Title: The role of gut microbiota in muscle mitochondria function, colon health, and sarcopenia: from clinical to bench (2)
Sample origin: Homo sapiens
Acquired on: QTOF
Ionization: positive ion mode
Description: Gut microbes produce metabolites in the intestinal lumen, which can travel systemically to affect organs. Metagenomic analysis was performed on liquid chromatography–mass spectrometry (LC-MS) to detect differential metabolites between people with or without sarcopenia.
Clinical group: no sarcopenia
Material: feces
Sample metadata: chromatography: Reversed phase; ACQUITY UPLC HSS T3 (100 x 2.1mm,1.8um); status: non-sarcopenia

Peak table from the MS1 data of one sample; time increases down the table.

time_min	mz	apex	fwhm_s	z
5.22	193.122	3.0e2	6	-
5.23	255.159	3.9e2	22	-
5.24	479.263	5.9e2	3	-
5.24	501.245	4.0e2	2	-
5.24	94.041	3.2e2	10	-
5.25	496.291	4.2e2	2	-
5.26	347.183	5.0e2	79	-
5.26	85.065	3.7e2	12	-
5.26	307.152	2.7e2	6	-
5.27	465.284	4.0e2	2	-
5.27	269.174	2.9e2	8	-
5.27	81.070	5.8e2	31	-
5.28	200.165	5.7e2	14	-
5.28	211.170	4.9e2	29	-
5.28	428.315	3.3e2	2	-
5.29	448.341	6.4e2	5	-
5.30	291.123	7.0e2	3	-
5.30	219.065	4.5e2	2	-
5.30	107.967	3.1e2	5	-
5.31	377.279	5.9e2	4	-
5.31	167.038	4.6e2	2	-
5.31	82.998	4.1e2	47	-
5.32	211.133	3.5e2	19	-
5.32	405.178	3.9e2	2	-
5.33	357.178	9.9e2	4	-
5.33	95.086	5.0e2	27	-
5.33	232.094	3.7e2	3	-
5.33	496.309	3.7e2	2	-
5.34	271.025	1.0e3	4	-
5.34	361.072	7.7e2	2	-
5.34	347.010	4.8e2	3	-
5.34	222.147	4.3e2	9	-
5.35	249.042	6.7e2	5	-
5.35	230.049	4.7e2	3	-
5.36	383.204	2.9e2	4	-
5.36	291.157	2.6e2	3	-
5.37	463.267	5.9e2	2	-
5.37	492.358	3.5e2	3	-
5.37	113.060	2.5e2	6	-
5.37	488.336	6.2e2	4	-
5.38	592.290	7.2e2	2	-
5.38	95.049	3.0e2	15	-
5.39	193.121	3.7e2	6	-
5.40	489.281	5.4e2	2	-
5.41	274.144	8.2e2	3	-
5.41	216.195	6.8e2	3	-
5.42	551.354	5.9e2	6	-
5.43	107.967	3.6e2	13	-
5.45	273.159	8.9e2	2	-
5.45	365.193	5.6e2	83	-
5.45	157.975	4.5e2	52	-
5.45	94.041	3.4e2	10	-
5.45	295.152	3.4e2	5	-
5.45	448.340	3.1e2	4	-
5.46	307.188	6.5e2	67	-
5.46	279.157	5.5e2	48	-
5.46	321.168	3.9e2	25	-
5.46	478.297	3.3e2	2	-
5.46	251.125	3.0e2	6	-
5.47	383.202	2.9e2	3	-
5.48	300.216	5.0e2	50	-
5.48	334.295	4.8e2	5	-
5.48	318.227	3.6e2	7	-
5.48	255.158	3.3e2	8	-
5.51	334.274	6.5e2	3	-
5.52	430.331	1.1e3	4	-
5.52	309.168	2.7e2	7	-
5.54	395.290	6.8e2	5	-
5.56	157.974	4.3e2	4	-
5.56	130.160	3.3e2	8	-
5.57	267.195	7.0e2	52	-
5.57	207.159	2.9e2	11	-
5.58	211.133	7.9e2	4	-
5.59	241.104	5.9e2	3	-
5.59	251.126	5.2e2	6	-
5.60	278.175	7.6e2	2	-
5.60	276.159	3.4e2	2	-
5.60	475.231	3.1e2	2	-
5.61	360.238	4.7e2	70	-
5.61	293.210	4.2e2	8	-
5.61	337.212	8.7e2	3	-
5.61	264.232	4.9e2	2	-
5.62	359.195	4.6e2	2	-
5.63	130.023	6.8e2	3	-
5.63	111.000	3.5e2	3	-
5.64	93.057	3.9e2	2	-
5.64	213.149	3.6e2	23	-
5.65	369.224	3.8e2	3	-
5.65	383.203	3.0e2	8	-
5.66	495.177	5.9e2	2	-
5.66	94.041	3.5e2	24	-
5.66	109.101	3.1e2	3	-
5.66	207.137	2.9e2	6	-
5.67	596.351	4.3e2	6	-
5.67	311.221	2.7e2	2	-
5.68	225.185	4.8e2	42	-
5.69	361.285	6.9e2	7	-
5.69	378.248	3.1e2	29	-
5.69	99.044	2.8e2	7	-
5.70	249.146	6.6e2	39	-
